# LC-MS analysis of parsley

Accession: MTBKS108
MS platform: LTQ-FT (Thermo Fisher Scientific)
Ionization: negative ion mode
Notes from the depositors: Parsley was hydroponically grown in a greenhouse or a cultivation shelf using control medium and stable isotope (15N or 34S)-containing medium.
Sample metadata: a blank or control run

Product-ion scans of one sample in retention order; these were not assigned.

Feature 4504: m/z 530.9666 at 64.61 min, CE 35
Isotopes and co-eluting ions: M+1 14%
169.0265|10
218.1393|18
269.2725|25
281.1117|69
296.8418|12
314.0402|15
314.8947|12
319.2151|21
331.1487|100
341.3055|15
343.4232|11
366.9966|34
381.1199|59
408.1894|35
417.3824|54
434.3176|45
435.2065|18
443.2874|15
446.9289|41
462.5224|35
463.3467|11
468.4185|12
470.2103|10
471.3585|11
473.3083|11
484.4984|70
485.2863|64
486.8751|34
487.4841|52
490.9003|67
494.3668|44
497.8984|12
511.3277|23
512.0885|38
513.3080|69
515.8766|15

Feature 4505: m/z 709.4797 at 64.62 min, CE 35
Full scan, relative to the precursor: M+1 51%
279.2797|100
280.2976|37
288.2994|2
397.3676|4
447.0938|7
448.5074|7
467.4544|2
481.4460|6
524.1493|3
539.8803|5
593.4781|9
620.6498|7
638.1451|2
641.6996|2
642.4232|2
650.1774|4
663.5359|4
664.3470|6
669.3440|4
674.2125|18
691.0471|4
692.2421|7

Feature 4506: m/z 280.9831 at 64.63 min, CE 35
87.0778|5
138.8999|7
183.0082|4
192.9318|2
207.0967|4
213.0137|10
219.2303|3
222.8831|4
231.1064|4
234.9515|9
237.0937|50
245.1541|3
246.1446|4
251.2278|15
255.0535|3
263.1565|53
265.0624|100

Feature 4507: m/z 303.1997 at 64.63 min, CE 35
241.1486|3
257.0870|2
258.9994|2
285.2144|100
287.2809|3

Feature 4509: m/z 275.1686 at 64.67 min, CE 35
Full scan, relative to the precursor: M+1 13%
257.1631|100
259.2157|1

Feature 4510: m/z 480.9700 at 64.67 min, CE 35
153.0594|30
159.0231|7
168.9577|31
170.9537|8
244.9351|31
247.0957|8
253.0477|16
269.1871|15
281.0402|90
285.0592|14
293.2714|10
331.1256|6
339.0944|9
349.0608|7
377.2578|20
388.3105|20
389.3383|6
395.3260|17
407.2807|7
408.3064|10
413.2983|22
419.2847|17
423.1665|11
431.8635|15
434.4630|39
435.3248|20
436.1055|5
437.1286|19
441.3303|11
443.5229|10
448.3301|28
452.9810|12
460.5275|19
462.4239|52
463.2636|100
464.7118|9

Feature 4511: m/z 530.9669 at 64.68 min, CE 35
169.0409|29
173.1309|14
199.0616|13
216.2333|9
219.0878|23
242.0059|9
268.8585|25
278.1314|12
281.1233|30
330.9544|100
339.3260|16
367.6713|8
381.0654|14
388.1976|7
407.0308|27
417.2282|19
425.3612|12
434.1460|9
439.2675|14
461.0322|11
462.1651|52
465.1984|9
473.5076|38
485.3371|76
486.2666|16
489.4641|17
493.2013|49
500.1345|19
501.7050|13
503.5663|23
511.2813|27
512.6544|38
513.3717|26
514.9236|11
517.4428|16
528.8105|11

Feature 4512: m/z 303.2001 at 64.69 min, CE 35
167.0210|1
241.2358|2
258.8912|2
283.3033|1
285.2350|100
287.3335|2

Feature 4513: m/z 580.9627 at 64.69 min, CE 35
280.9847|24
330.9358|74
369.4532|9
380.8270|39
410.9777|11
450.3713|9
452.8524|29
457.2668|15
469.2597|16
483.2670|14
484.1556|8
485.4390|17
491.8068|14
500.2132|24
512.4921|52
517.2516|29
521.2309|20
522.6775|47
534.2185|67
537.3096|100
541.1806|17
542.0685|13
544.2797|18
544.9550|8
546.5757|54
561.2408|8
562.4282|65
563.5782|32
571.0550|18

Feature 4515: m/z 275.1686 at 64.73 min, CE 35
231.0348|1
255.0995|2
257.2187|100
259.1685|3

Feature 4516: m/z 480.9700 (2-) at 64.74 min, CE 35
152.9943|16
169.1781|21
212.9717|5
219.1011|9
245.1857|23
253.5794|10
281.0934|73
291.0328|8
330.9866|34
332.2451|12
335.3087|12
349.3404|8
352.2329|5
360.0007|7
385.0392|6
389.3246|11
400.4697|8
401.4939|27
407.1523|22
413.1989|7
419.4382|8
434.2741|11
436.3390|13
437.1308|63
442.0779|6
443.3836|9
445.2979|7
447.3749|5
448.2776|8
448.8887|6
458.2198|6
461.3184|9
463.2129|100
471.4377|11
478.3587|5
898.9072|6

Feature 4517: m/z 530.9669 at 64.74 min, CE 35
213.2162|16
268.9732|43
281.1110|100
301.0903|11
307.2451|25
314.1979|17
319.0568|15
331.0752|25
367.2601|27
369.2682|11
375.1502|18
381.0681|63
385.0657|33
403.0701|18
407.4064|20
417.4360|25
424.0478|21
433.2676|36
434.1996|35
435.2520|17
439.5317|16
442.0862|37
443.1520|16
451.5394|21
466.9261|14
468.4225|23
477.3522|31
485.5878|47
487.3334|41
488.1693|13
494.2463|79
494.9510|22
503.7736|15
512.0475|27
513.6737|50
517.1913|24

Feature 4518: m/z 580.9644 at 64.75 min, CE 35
202.1652|13
330.9888|100
333.2269|9
369.3149|25
375.3091|11
376.9473|9
380.9689|17
410.9243|24
444.7988|21
449.1370|17
455.4831|22
457.3965|21
467.4731|22
483.6840|36
484.3765|31
485.2560|31
492.5748|10
494.0109|17
501.9841|20
516.7089|15
517.7090|21
519.6099|10
531.1194|11
534.7229|54
535.5199|44
536.4693|29
538.6798|25
541.6083|27
544.6555|16
560.9107|45
562.2233|39
567.8406|21

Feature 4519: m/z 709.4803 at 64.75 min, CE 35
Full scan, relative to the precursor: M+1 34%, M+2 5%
280.2503|100
429.4593|7
447.2543|30
448.2985|9
606.3402|6
610.7349|15
614.3561|6
638.2643|5
646.3781|14
663.1542|6
668.4327|11
671.8595|5
674.1090|29
688.6192|14
692.0949|20
693.1064|20
695.2940|17
707.8642|21

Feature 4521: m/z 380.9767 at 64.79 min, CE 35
168.9218|18
181.1182|21
205.0934|10
233.8115|26
249.2454|12
261.2479|6
267.1542|8
293.1612|19
301.0980|16
307.1683|32
313.1736|58
330.1519|32
335.3554|27
337.1901|100
342.9177|14
344.3485|74
353.1155|38
362.3239|81
363.4213|67

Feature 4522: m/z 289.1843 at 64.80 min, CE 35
245.2068|3
271.1773|100
273.2188|2

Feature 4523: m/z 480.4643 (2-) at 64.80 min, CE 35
185.2653|11
210.8261|11
219.0044|50
232.8493|11
253.3489|14
281.0751|85
281.9997|19
291.0529|14
294.3396|12
309.2113|20
331.0227|100
349.1984|15
362.1499|12
369.3802|14
393.6338|24
401.5780|14
409.1479|26
411.2936|9
413.2458|9
417.1214|33
418.1733|17
419.7388|9
420.5905|14
423.7179|24
429.3720|14
434.3528|12
435.0525|58
436.3081|24
437.3381|34
441.1012|10
445.3704|36
454.0323|10
459.2439|14
460.8063|11
462.4918|81
463.3341|17

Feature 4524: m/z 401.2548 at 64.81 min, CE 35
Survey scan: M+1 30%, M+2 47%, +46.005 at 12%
152.9449|8
183.0734|6
213.1729|6
224.7929|5
239.2960|4
250.1368|5
276.8862|4
293.3282|7
295.1575|14
300.1467|6
303.3169|6
312.8928|7
326.1207|7
332.8447|24
341.2795|15
343.2303|16
355.3931|46
356.1023|5
358.9241|11
365.3365|21
366.0213|18
371.3623|8
373.0086|6
373.9876|10
374.7140|4
380.8460|6
383.0751|100
383.9284|31
395.3428|7

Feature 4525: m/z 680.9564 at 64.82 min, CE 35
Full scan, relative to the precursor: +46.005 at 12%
379.2026|26
381.1396|12
423.4562|8
481.0611|20
564.6541|8
571.0765|13
588.7908|22
593.4557|13
608.9330|39
616.2278|8
617.7430|15
619.1275|33
635.1192|100
637.4810|31
648.7822|43
657.7940|20
661.1940|10
663.3472|26
671.6071|59

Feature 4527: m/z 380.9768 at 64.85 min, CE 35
118.9922|24
169.0534|18
171.0349|17
207.1187|11
211.0518|11
226.1810|23
231.0127|23
235.1740|9
243.0810|8
286.1081|13
293.3504|9
295.1678|13
304.1521|9
309.1582|21
321.2852|7
335.1699|38
337.1579|74
344.3080|27
345.4261|28
346.2347|15
347.2216|8
349.0039|6
353.2063|33
362.3440|100
363.3209|100
364.1580|17

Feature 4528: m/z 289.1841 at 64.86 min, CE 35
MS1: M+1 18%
245.1922|5
271.2107|100
273.2538|2

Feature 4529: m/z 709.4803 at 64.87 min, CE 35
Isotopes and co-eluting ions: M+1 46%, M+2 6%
279.2473|100
380.0415|3
414.2321|14
429.4669|9
447.3560|40
469.3259|2
495.8815|8
512.9257|9
555.1995|4
557.4622|4
581.3590|3
592.3339|6
604.7194|3
616.0891|4
617.8691|2
622.7941|8
624.3981|5
625.9378|13
638.3970|11
640.6044|3
642.3226|3
655.3730|3
664.2735|4
666.3153|4
667.4496|10
672.2446|10
674.2581|27
688.6993|15
689.7853|31
691.0631|8
691.7253|10
693.5665|3

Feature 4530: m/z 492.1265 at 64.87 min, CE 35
149.8910|1
266.8372|1
292.8996|4
343.0608|2
344.0146|4
380.4604|1
382.2904|2
385.8501|1
388.4200|1
389.2319|2
406.0078|3
424.2402|1
445.4710|50
446.3485|24
448.0447|4
454.2182|49
456.2989|100
460.3695|3
464.0537|6
471.7361|3
473.8536|17
474.4740|6
475.0775|4

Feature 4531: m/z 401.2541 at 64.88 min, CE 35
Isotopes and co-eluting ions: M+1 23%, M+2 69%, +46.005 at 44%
151.1825|4
167.1223|2
173.0901|3
181.1117|11
187.0718|9
193.1813|5
213.0965|7
215.2332|14
231.2378|20
281.0978|4
292.7763|4
297.1111|4
309.0944|11
311.3326|100
312.9855|12
320.0779|7
329.2948|35
339.1712|4
340.1270|3
355.3651|50
356.0753|39
357.2663|52
358.0396|6
359.2436|5
365.1557|15
366.0910|3
371.1097|34
381.2133|4
382.1315|7
383.2580|68
383.9444|7
386.2612|4
397.2671|2

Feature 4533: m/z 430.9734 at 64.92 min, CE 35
122.9031|6
162.9294|11
169.0601|80
172.0269|8
184.9234|20
186.9687|36
199.1851|14
229.0587|7
244.1898|8
247.0283|7
258.9836|7
267.9959|8
274.9819|7
281.0300|100
285.2094|15
316.8825|17
333.0665|37
341.9113|22
355.2713|32
356.4417|22
358.1289|15
363.2794|11
365.0453|11
384.1459|72
385.1092|98
387.3737|29
394.1268|8
395.2003|6
398.3462|8
402.1483|9
403.4096|8
407.6892|22
410.9707|38
412.4343|78
413.1705|20
414.3238|9

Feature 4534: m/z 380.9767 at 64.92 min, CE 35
119.0110|17
138.8732|8
159.0076|29
169.0832|31
183.0028|7
197.0910|11
249.0618|6
279.2920|8
283.1497|14
285.2560|18
293.1711|8
296.2050|6
307.2621|5
319.1660|11
335.1924|57
336.3066|25
337.4042|66
339.2694|29
340.8592|8
345.2336|15
351.8961|24
353.1271|10
360.8337|12
362.1909|71
363.2761|100
364.3907|36
375.0616|8

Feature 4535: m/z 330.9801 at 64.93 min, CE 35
97.1256|2
159.0092|1
166.9919|1
181.1157|2
200.8835|2
233.2420|1
235.0671|3
243.1379|2
243.9963|2
269.1967|10
271.2757|1
272.2540|2
284.2129|2
285.0736|6
286.2030|5
287.1601|1
294.2830|2
295.2024|13
296.0723|1
297.1179|2
303.2362|2
310.8564|4
312.2879|5
313.3342|100

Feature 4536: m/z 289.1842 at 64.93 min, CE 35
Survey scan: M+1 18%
241.2012|1
271.2958|100
273.0656|1

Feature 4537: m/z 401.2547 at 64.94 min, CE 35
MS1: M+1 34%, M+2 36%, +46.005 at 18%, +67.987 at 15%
135.0114|2
143.0218|2
147.1058|4
149.1294|1
171.1130|3
232.9589|2
245.1875|4
248.2851|2
271.3341|4
275.9169|2
297.1569|2
302.2165|3
305.1442|4
305.8504|2
307.2923|4
309.0014|4
311.3765|100
320.9754|6
332.8478|2
339.8151|4
343.3317|7
355.2661|26
355.8900|6
357.2445|33
365.3894|7
366.1026|7
371.1657|1
381.0669|4
381.7779|4
383.1284|32
383.9977|13

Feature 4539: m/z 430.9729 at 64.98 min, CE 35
158.8825|7
169.0306|25
172.9417|10
179.8296|7
187.1682|14
211.0504|9
243.1891|9
259.2464|16
260.9557|16
268.9518|8
281.0800|87
285.0908|14
287.0279|14
289.3473|12
315.3876|18
327.2517|22
330.3035|20
341.1195|11
342.3413|34
358.2640|15
363.2812|17
369.4027|12
384.0881|7
385.1192|100
386.6676|21
391.0652|7
391.7306|27
394.1054|9
395.2155|10
400.0091|9
401.0744|9
402.3745|8
403.3347|12
410.3843|30
413.4904|37
414.2195|8

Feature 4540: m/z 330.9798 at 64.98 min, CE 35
100.9387|1
168.8857|1
234.7972|5
250.2560|2
251.2339|1
269.2406|16
270.2594|3
271.2618|6
273.1993|2
284.8544|8
286.0202|2
287.1971|3
295.3188|10
296.2479|1
297.1343|3
301.3308|3
304.1918|2
311.1764|5
312.1402|7
313.3562|100
315.9016|7

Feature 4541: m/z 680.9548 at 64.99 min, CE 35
219.1641|32
253.1283|14
276.9159|8
281.2370|36
323.2219|83
369.0962|14
417.4719|45
431.0417|22
473.1054|22
481.0352|30
512.3029|18
557.1446|31
577.8742|25
582.1814|48
608.3622|17
612.9893|42
622.3144|42
634.7851|28
637.3561|10
638.4755|25
642.7661|13
645.1225|16
661.0827|21
661.8736|33
663.4642|100

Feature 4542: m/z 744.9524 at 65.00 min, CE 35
255.1806|3
277.1861|6
279.1279|3
301.7115|3
392.2394|1
415.1034|2
431.0009|2
448.3207|4
465.1778|1
507.1756|37
508.3535|65
509.4557|3
575.4357|1
578.2465|2
595.0528|3
645.2759|2
658.7975|1
671.2980|8
681.0123|100
681.6977|4
699.0345|11
699.8818|3
701.2448|8
706.8775|5
708.8935|2
725.0247|8

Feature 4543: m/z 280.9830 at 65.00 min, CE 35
96.9891|15
119.0411|2
156.9990|3
163.1530|4
187.0571|6
205.0011|2
221.2794|3
223.2483|2
235.0368|21
237.0518|59
241.0124|7
261.0184|3
263.1575|100
265.0996|100
276.9942|2

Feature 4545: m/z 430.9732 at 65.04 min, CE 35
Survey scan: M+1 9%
168.9182|28
171.1228|6
219.1057|15
230.8230|27
234.1509|14
261.1189|14
280.9261|52
297.3495|7
300.8897|20
311.2003|10
315.1331|8
330.2800|14
338.8878|8
341.3434|17
343.2152|20
355.3745|38
357.1511|8
363.0510|21
368.4508|8
369.4548|35
382.4201|16
384.1479|6
385.2711|15
386.9412|100
389.4521|7
390.1159|17
392.0596|7
393.1789|17
394.0650|22
402.7393|13
411.0480|21
412.3677|27
413.3362|72
414.1208|16
415.1489|7
418.8297|15

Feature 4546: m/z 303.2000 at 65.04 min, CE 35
241.2015|2
259.0354|1
283.1488|2
285.2804|100
287.2303|5

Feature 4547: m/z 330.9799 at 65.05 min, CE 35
118.9109|2
181.0249|1
215.1712|1
234.8817|6
241.0970|1
244.9403|3
255.0341|1
257.1467|1
258.2799|3
259.2414|1
262.8554|3
268.2844|2
269.2570|7
271.1318|2
273.2903|2
285.3134|5
285.9855|3
287.2817|2
291.1131|1
292.1601|2
295.2447|7
303.2326|2
311.1380|4
312.2005|4
313.3147|100
316.0467|2

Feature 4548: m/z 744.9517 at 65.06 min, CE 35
227.9261|5
256.7886|4
277.7900|3
278.8064|4
280.2863|6
330.9684|2
404.8282|2
416.1739|2
461.0841|2
487.1656|2
489.5450|4
490.3373|3
507.3397|66
508.3132|89
509.3432|2
528.4640|3
545.3928|2
552.6650|1
601.0710|2
627.3157|2
681.0710|100
682.8027|4
698.9213|7
699.5947|4
701.2482|10
716.6736|2
721.8744|2
725.1591|1
727.2849|4

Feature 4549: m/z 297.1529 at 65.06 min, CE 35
122.9918|2
163.1994|1
167.1117|2
169.9695|6
182.9993|100
184.0070|19
191.1737|1
195.0970|2
197.0381|10
198.1461|3
209.0753|4
211.2549|3
212.0310|3
225.1483|1
226.0973|1
231.0300|1
233.1294|3
239.0121|1
240.0065|8
249.0550|3
251.2032|13
253.1259|35
253.9119|1
255.1684|2
259.9942|1
269.1802|2
277.0417|2
279.3040|24
281.0583|21
283.0053|3

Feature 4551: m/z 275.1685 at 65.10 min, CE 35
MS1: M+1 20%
231.0222|2
257.2175|100
259.3195|4
